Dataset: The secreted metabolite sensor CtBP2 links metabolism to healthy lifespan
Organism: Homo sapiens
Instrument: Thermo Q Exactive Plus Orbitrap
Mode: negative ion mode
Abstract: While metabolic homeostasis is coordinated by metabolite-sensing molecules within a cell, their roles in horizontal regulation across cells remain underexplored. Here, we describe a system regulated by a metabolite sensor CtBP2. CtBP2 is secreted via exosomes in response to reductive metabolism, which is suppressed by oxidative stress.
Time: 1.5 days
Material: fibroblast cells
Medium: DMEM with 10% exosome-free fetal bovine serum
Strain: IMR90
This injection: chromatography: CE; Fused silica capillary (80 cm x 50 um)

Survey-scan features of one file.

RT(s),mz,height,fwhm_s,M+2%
341,76.970,1.3e4,3,-
342,88.988,1.1e5,3,-
342,186.965,1.1e5,33,-
342,292.923,9.6e4,23,-
342,390.900,4.2e4,21,-
342,586.854,1.6e4,21,-
342,98.974,6.8e3,37,-
342,176.936,2.6e4,13,-
342,158.925,7.8e3,23,-
343,455.118,1.2e4,6,-
343,488.877,2.1e4,21,-
344,174.947,3.8e4,6,-
344,357.141,3.3e4,6,-
345,610.799,2.2e4,21,-
345,412.882,5.7e3,22,-
346,88.988,1.1e5,3,-
346,176.936,2.8e4,16,-
346,284.942,9.2e3,24,-
346,108.996,3.2e4,14,-
346,671.262,1.5e4,4,-
346,684.830,4.9e3,16,-
347,75.562,1.9e4,35,-
347,76.970,1.5e4,6,-
347,244.985,5.7e3,99,-
348,657.246,9.7e3,3,-
349,452.188,7.9e3,4,-
349,88.988,1.0e5,3,-
349,76.970,1.5e4,3,-
350,438.173,7.0e3,4,-
350,151.040,1.2e4,6,-
352,151.040,2.6e4,3,-
353,512.822,1.4e4,21,-
354,334.879,7.9e3,17,-
354,216.928,6.9e3,22,-
354,180.033,4.0e4,3,4
354,278.010,1.3e4,4,-
354,432.856,5.7e3,11,-
355,108.996,3.9e4,10,-
355,76.970,1.6e4,4,-
355,603.277,7.9e3,3,-
